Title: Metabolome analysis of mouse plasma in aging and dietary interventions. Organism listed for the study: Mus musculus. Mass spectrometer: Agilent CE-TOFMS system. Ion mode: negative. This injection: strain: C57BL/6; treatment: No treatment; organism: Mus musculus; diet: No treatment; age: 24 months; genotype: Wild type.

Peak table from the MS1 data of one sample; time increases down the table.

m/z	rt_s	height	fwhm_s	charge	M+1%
194.988	1445	2.8e3	7	-	-
134.043	1446	3.0e3	150	-	-
121.220	1446	2.3e3	6	-	-
121.437	1446	1.8e3	4	-	-
60.817	1446	2.7e3	11	-	-
682.019	1446	1.7e3	5	-	-
58.971	1447	4.3e3	5	-	-
294.987	1447	2.2e3	5	-	-
62.075	1447	1.4e3	7	-	-
61.879	1447	1.4e3	5	-	-
60.509	1448	3.8e3	7	-	-
60.609	1448	3.4e3	11	-	-
118.653	1448	1.7e3	6	-	-
60.581	1449	3.4e3	4	-	-
118.970	1449	1.6e3	6	-	-
75.980	1449	2.3e3	102	-	-
60.536	1450	3.8e3	9	-	-
121.534	1450	1.7e3	5	-	-
89.024	1450	1.4e3	5	-	-
60.166	1451	6.7e3	3	-	-
120.472	1451	3.9e3	4	-	-
60.663	1451	3.2e3	11	-	-
118.615	1451	1.7e3	4	-	-
77.022	1451	1.7e3	3	-	-
121.650	1451	1.4e3	6	-	-
60.147	1452	7.1e3	7	-	-
61.344	1452	1.9e3	5	-	-
150.047	1452	1.4e3	13	-	-
92.337	1453	3.2e3	5	-	-
682.021	1453	1.6e3	12	-	-
121.752	1454	1.5e3	5	-	-
118.374	1455	1.8e3	8	-	-
120.638	1455	3.1e3	6	-	-
120.798	1455	2.7e3	7	-	-
61.591	1455	1.6e3	5	-	-
60.944	1456	2.5e3	8	-	-
118.236	1457	2.0e3	5	-	-
65.998	1457	1.5e3	27	-	-
92.268	1457	3.7e3	7	-	-
123.992	1457	1.7e3	47	-	-
60.238	1458	5.9e3	6	-	-
120.945	1458	2.5e3	6	-	-
94.992	1458	1.8e3	44	-	-
94.016	1459	5.0e3	453	-	-
77.023	1459	1.9e3	3	-	-
60.220	1459	6.0e3	5	-	-
117.958	1459	1.4e3	6	-	-
60.166	1460	7.0e3	9	-	-
118.964	1460	1.9e3	4	-	-
118.927	1460	1.6e3	8	-	-
61.728	1460	1.5e3	5	-	-
144.990	1461	2.9e3	23	-	-
118.381	1461	1.9e3	8	-	-
58.453	1461	1.4e3	6	-	-
120.172	1462	7.1e3	25	-	-
58.967	1462	4.5e3	8	-	-
73.028	1462	1.4e3	7	-	-
121.752	1463	1.6e3	4	-	-
61.499	1463	1.7e3	4	-	-
119.910	1464	7.1e3	8	-	-
60.184	1465	6.8e3	11	-	-
121.399	1465	2.0e3	5	-	-
91.037	1466	1.7e3	9	-	-
58.615	1467	3.6e3	5	-	-
118.628	1467	1.8e3	5	-	-
92.665	1467	1.5e3	8	-	-
61.372	1468	2.0e3	4	-	-
89.027	1468	1.4e3	35	-	-
60.604	1469	3.5e3	5	-	-
120.721	1469	3.0e3	12	-	-
118.577	1469	1.8e3	5	-	-
61.865	1469	1.4e3	4	-	-
60.890	1469	2.6e3	10	-	-
61.217	1469	2.3e3	11	-	-
121.855	1469	1.3e3	5	-	-
58.678	1470	4.1e3	7	-	-
144.995	1470	2.5e3	7	-	-
150.047	1470	1.5e3	9	-	-
92.470	1471	2.1e3	7	-	-
194.993	1471	2.9e3	9	-	-
61.116	1471	2.6e3	7	-	-
120.319	1473	4.9e3	3	-	-
61.709	1473	1.6e3	6	-	-
61.828	1473	1.4e3	5	-	-
121.142	1473	2.6e3	6	-	-
120.919	1473	2.4e3	5	-	-
124.039	1473	1.4e3	5	-	-
682.029	1473	1.4e3	5	-	-
92.229	1475	4.1e3	6	-	-
120.484	1475	3.8e3	5	-	-
60.292	1475	5.2e3	8	-	-
61.472	1475	1.8e3	6	-	-
118.831	1475	1.5e3	8	-	-
60.166	1476	6.8e3	10	-	-
120.785	1476	2.8e3	7	-	-
58.686	1477	3.9e3	3	-	-
144.990	1477	2.6e3	5	-	-
118.666	1477	1.6e3	6	-	-
120.516	1478	3.8e3	5	-	-
118.009	1478	1.6e3	6	-	-
120.172	1479	6.9e3	10	-	-
60.622	1479	3.3e3	4	-	-
61.513	1479	1.7e3	6	-	-
60.247	1480	5.9e3	5	-	-
60.324	1480	5.1e3	7	-	-
62.029	1480	2.5e3	11	-	-
123.990	1481	1.7e3	17	-	-
124.040	1481	1.6e3	8	-	-
60.184	1482	6.5e3	16	-	-
92.161	1482	5.7e3	7	-	-
94.014	1482	4.6e3	8	-	-
61.655	1482	1.6e3	5	-	-
118.311	1483	1.8e3	5	-	-
58.784	1483	4.0e3	6	-	-
119.961	1484	6.7e3	12	-	-
62.066	1484	1.5e3	9	-	-
150.047	1484	1.3e3	10	-	-
60.482	1485	3.9e3	6	-	-
89.027	1485	1.3e3	9	-	-
118.596	1485	1.8e3	11	-	-
60.763	1486	3.0e3	5	-	-
120.637	1487	3.4e3	7	-	-
121.508	1487	1.6e3	5	-	-
119.968	1488	6.5e3	4	-	-
120.970	1488	2.3e3	6	-	-
61.682	1488	1.5e3	6	-	-
61.581	1489	1.8e3	5	-	-
66.000	1489	1.4e3	17	-	-
682.030	1489	1.3e3	13	-	-
118.970	1490	1.7e3	14	-	-
120.689	1491	3.0e3	4	-	-
121.348	1491	2.0e3	5	-	-
118.869	1491	1.5e3	6	-	-
60.835	1491	2.7e3	6	-	-
180.080	1491	1.9e3	59	-	-
120.485	1492	3.8e3	11	-	-
60.658	1492	3.4e3	11	-	-
94.992	1492	1.8e3	40	-	-
61.249	1493	2.2e3	6	-	-
62.080	1493	1.4e3	5	-	-
119.936	1494	6.8e3	5	-	-
120.242	1494	5.4e3	5	-	-
58.937	1494	4.7e3	6	-	-
121.438	1494	1.9e3	5	-	-
344.976	1494	1.5e3	20	-	-
94.015	1495	4.8e3	9	-	-
294.987	1495	2.3e3	13	-	-
118.875	1495	1.5e3	6	-	-
58.967	1496	4.5e3	3	-	-
58.700	1496	4.2e3	9	-	-
106.024	1496	1.9e3	19	-	-
120.344	1497	4.8e3	6	-	-
61.413	1497	1.9e3	10	-	-
61.677	1497	1.6e3	5	-	-
118.773	1497	1.6e3	5	-	-
121.547	1498	1.6e3	4	-	-
73.030	1498	1.3e3	25	-	-
61.089	1499	3.0e3	5	-	-
194.988	1499	2.9e3	15	-	-
61.308	1499	2.2e3	4	-	-
294.981	1499	2.1e3	9	-	-
682.029	1499	1.3e3	11	-	-
94.017	1499	4.8e3	68	-	-
123.992	1499	1.5e3	5	-	-
60.166	1500	7.0e3	17	-	-
60.255	1500	6.0e3	5	-	-
120.000	1500	5.9e3	5	-	-
121.265	1500	2.1e3	5	-	-
89.027	1501	1.3e3	13	-	-
60.138	1502	7.1e3	3	-	-
58.766	1502	4.4e3	5	-	-
58.501	1503	2.4e3	5	-	-
121.495	1503	1.8e3	7	-	-
106.021	1503	1.7e3	11	-	-
121.700	1503	1.4e3	5	-	-
92.195	1503	4.8e3	6	-	-
118.933	1503	1.7e3	4	-	-
58.722	1504	4.3e3	6	-	-
58.589	1504	3.3e3	9	-	-
144.990	1504	2.5e3	19	-	-
60.835	1505	2.7e3	6	-	-
61.609	1505	1.6e3	4	-	-
92.161	1505	5.8e3	5	-	-
60.754	1505	2.9e3	5	-	-
61.737	1505	1.5e3	7	-	-
60.781	1507	2.9e3	7	-	-
77.023	1507	1.8e3	6	-	-
118.970	1507	1.6e3	5	-	-
150.047	1507	1.4e3	17	-	-
61.372	1507	1.9e3	5	-	-
92.660	1507	1.4e3	4	-	-
62.028	1508	2.1e3	4	-	-
121.309	1509	1.9e3	3	-	-
60.428	1509	4.4e3	7	-	-
61.865	1509	1.4e3	11	-	-
119.987	1510	6.1e3	6	-	-
121.393	1510	2.0e3	7	-	-
118.109	1510	1.9e3	5	-	-
344.983	1510	1.4e3	13	-	-
58.607	1511	3.6e3	7	-	-
94.991	1511	1.9e3	22	-	-
58.937	1512	4.6e3	7	-	-
60.545	1512	4.0e3	5	-	-
92.336	1512	3.1e3	5	-	-
60.184	1513	6.7e3	11	-	-
92.313	1513	3.2e3	12	-	-
194.988	1513	3.0e3	6	-	-
72.997	1513	1.3e3	6	-	-
92.291	1513	3.3e3	5	-	-
118.926	1513	1.7e3	9	-	-
118.856	1513	1.6e3	5	-	-
92.615	1513	1.6e3	5	-	-
120.331	1514	5.0e3	5	-	-
58.865	1514	4.1e3	9	-	-
60.563	1514	3.8e3	6	-	-
134.047	1514	2.6e3	4	-	-
121.431	1514	1.9e3	11	-	-
106.021	1514	1.6e3	5	-	-
61.705	1514	1.6e3	3	-	-
60.790	1515	2.8e3	5	-	-
118.179	1516	2.0e3	5	-	-
344.976	1516	1.6e3	25	-	-
120.172	1517	7.4e3	7	-	-
150.043	1517	1.4e3	11	-	-
60.166	1518	6.8e3	6	-	-
120.638	1518	3.2e3	4	-	-
61.426	1518	1.9e3	6	-	-
61.883	1518	1.3e3	12	-	-
134.044	1519	3.1e3	63	-	-
61.208	1519	2.4e3	11	-	-
92.430	1519	2.5e3	6	-	-
118.666	1519	1.7e3	5	-	-
73.030	1519	1.4e3	43	-	-
682.026	1519	1.3e3	18	-	-
60.917	1520	2.5e3	5	-	-
118.052	1520	1.8e3	8	-	-
61.810	1520	1.4e3	6	-	-
120.740	1521	2.9e3	4	-	-
60.835	1522	2.8e3	8	-	-
294.981	1522	2.4e3	51	-	-
61.709	1522	1.6e3	7	-	-
60.491	1523	4.1e3	13	-	-
92.224	1523	4.1e3	4	-	-
61.071	1523	3.6e3	5	-	-
61.317	1523	2.2e3	8	-	-
92.626	1523	1.6e3	9	-	-
121.803	1523	1.4e3	7	-	-
61.966	1523	1.4e3	5	-	-
92.559	1524	1.8e3	6	-	-
118.647	1524	1.7e3	3	-	-
118.932	1524	1.6e3	7	-	-
120.242	1525	5.5e3	5	-	-
118.710	1525	1.8e3	8	-	-
92.660	1525	1.4e3	8	-	-
118.488	1525	1.9e3	13	-	-
121.598	1525	1.6e3	6	-	-
61.185	1526	2.3e3	8	-	-
61.650	1526	1.6e3	5	-	-
121.406	1527	2.0e3	8	-	-
92.593	1527	1.6e3	6	-	-
61.718	1527	1.5e3	6	-	-
60.663	1528	3.4e3	5	-	-
61.792	1528	1.5e3	3	-	-
194.984	1529	2.9e3	3	-	-
65.997	1529	1.4e3	16	-	-
60.184	1529	6.8e3	12	-	-
123.993	1529	1.7e3	15	-	-
118.868	1529	1.6e3	7	-	-
124.039	1529	1.6e3	10	-	-
60.518	1530	4.1e3	11	-	-
60.640	1530	3.4e3	7	-	-
120.644	1530	3.2e3	7	-	-
77.022	1531	1.8e3	7	-	-
118.128	1531	1.9e3	7	-	-
72.995	1531	1.3e3	29	-	-
120.357	1532	4.8e3	4	-	-
94.991	1532	1.8e3	5	-	-
141.014	1532	1.3e3	11	-	-
121.585	1533	1.6e3	7	-	-
344.982	1534	1.4e3	6	-	-
144.995	1535	2.5e3	23	-	-
121.546	1535	1.8e3	8	-	-
124.035	1535	1.6e3	11	-	-
61.956	1535	1.4e3	9	-	-
58.873	1535	4.4e3	6	-	-
61.522	1535	1.7e3	4	-	-
121.656	1535	1.5e3	5	-	-
119.987	1537	6.4e3	8	-	-
60.858	1537	2.7e3	5	-	-
120.242	1537	5.6e3	12	-	-
61.495	1538	1.8e3	7	-	-
120.497	1539	4.1e3	7	-	-
60.794	1539	2.9e3	4	-	-
61.381	1539	1.9e3	5	-	-
194.988	1540	3.1e3	13	-	-
118.381	1540	1.9e3	7	-	-
121.906	1540	1.3e3	7	-	-
118.589	1541	1.8e3	6	-	-
61.399	1541	1.8e3	4	-	-
61.089	1541	3.4e3	5	-	-
344.976	1541	1.6e3	17	-	-
61.938	1541	1.5e3	11	-	-
61.874	1541	1.3e3	5	-	-
141.018	1542	1.4e3	17	-	-
121.181	1543	2.4e3	5	-	-
150.043	1543	1.3e3	17	-	-
121.945	1543	1.3e3	7	-	-
118.488	1545	1.9e3	5	-	-
60.184	1545	6.7e3	7	-	-
58.726	1545	4.1e3	7	-	-
61.326	1545	2.0e3	7	-	-
682.019	1545	1.3e3	5	-	-
58.695	1546	4.1e3	3	-	-
144.990	1546	2.4e3	5	-	-
681.036	1547	2.6e3	341	-	-
118.058	1547	1.9e3	7	-	-
123.993	1547	1.8e3	19	-	-
66.001	1547	1.4e3	18	-	-
58.651	1548	3.9e3	7	-	-
96.973	1548	1.8e3	182	-	-
118.970	1549	1.7e3	8	-	-
122.046	1549	2.8e3	5	-	-
65.997	1550	1.5e3	15	-	-
59.954	1551	7.4e3	7	-	-
58.784	1551	4.2e3	5	-	-
60.745	1551	3.0e3	11	-	-
121.399	1551	1.9e3	3	-	-
118.507	1551	1.8e3	6	-	-
118.071	1551	1.9e3	4	-	-
62.027	1552	2.6e3	6	-	-
118.470	1552	1.9e3	5	-	-
61.089	1553	3.1e3	7	-	-
61.440	1553	1.8e3	3	-	-
60.166	1553	7.2e3	7	-	-
120.408	1553	4.2e3	3	-	-
60.500	1553	4.0e3	9	-	-
60.523	1553	3.8e3	9	-	-
120.676	1553	3.2e3	5	-	-
60.563	1554	3.7e3	7	-	-
61.326	1554	2.0e3	6	-	-
77.022	1554	1.5e3	17	-	-
92.727	1554	1.3e3	11	-	-
91.038	1555	2.3e3	4	-	-
58.731	1555	4.2e3	7	-	-
61.957	1555	1.3e3	6	-	-
60.184	1556	6.7e3	7	-	-
118.242	1556	2.0e3	5	-	-
61.495	1556	1.9e3	5	-	-
118.210	1557	1.9e3	5	-	-
61.810	1557	1.4e3	5	-	-
119.987	1557	6.2e3	6	-	-
94.991	1557	1.8e3	45	-	-
121.592	1558	1.5e3	5	-	-
194.988	1559	3.3e3	9	-	-
124.039	1559	1.5e3	6	-	-
118.318	1559	1.9e3	4	-	-
294.987	1561	2.4e3	9	-	-
60.355	1561	4.8e3	5	-	-
60.400	1561	4.6e3	6	-	-
58.976	1561	4.3e3	5	-	-
61.709	1561	1.6e3	8	-	-
120.804	1562	2.9e3	9	-	-
121.624	1562	1.6e3	5	-	-
144.990	1563	2.9e3	11	-	-
118.204	1563	2.1e3	5	-	-
117.965	1563	1.5e3	7	-	-
121.470	1565	1.9e3	5	-	-
118.577	1565	1.8e3	5	-	-
121.182	1565	2.4e3	5	-	-
118.463	1565	1.9e3	5	-	-
61.911	1565	1.4e3	10	-	-
61.244	1566	2.1e3	7	-	-
118.273	1566	1.9e3	5	-	-
118.970	1566	1.7e3	9	-	-
118.735	1566	1.6e3	5	-	-
60.581	1567	3.6e3	7	-	-
61.883	1567	1.3e3	12	-	-
120.172	1567	7.1e3	4	-	-
194.983	1567	2.9e3	7	-	-
121.271	1567	2.1e3	5	-	-
121.142	1568	2.8e3	9	-	-
61.344	1568	2.1e3	5	-	-
121.579	1568	1.6e3	5	-	-
121.675	1568	1.5e3	6	-	-
120.625	1569	3.3e3	7	-	-
118.907	1569	1.6e3	5	-	-
60.626	1569	3.4e3	4	-	-
61.536	1569	1.7e3	5	-	-
118.932	1569	1.7e3	7	-	-
121.791	1570	1.5e3	9	-	-
77.023	1571	1.6e3	14	-	-
61.682	1571	1.6e3	4	-	-
121.842	1571	1.3e3	4	-	-
294.987	1571	2.2e3	7	-	-
92.604	1571	1.6e3	6	-	-
61.172	1572	2.5e3	7	-	-
120.331	1573	4.8e3	7	-	-
121.701	1573	1.5e3	3	-	-
682.022	1573	1.4e3	7	-	-
120.830	1573	2.8e3	5	-	-
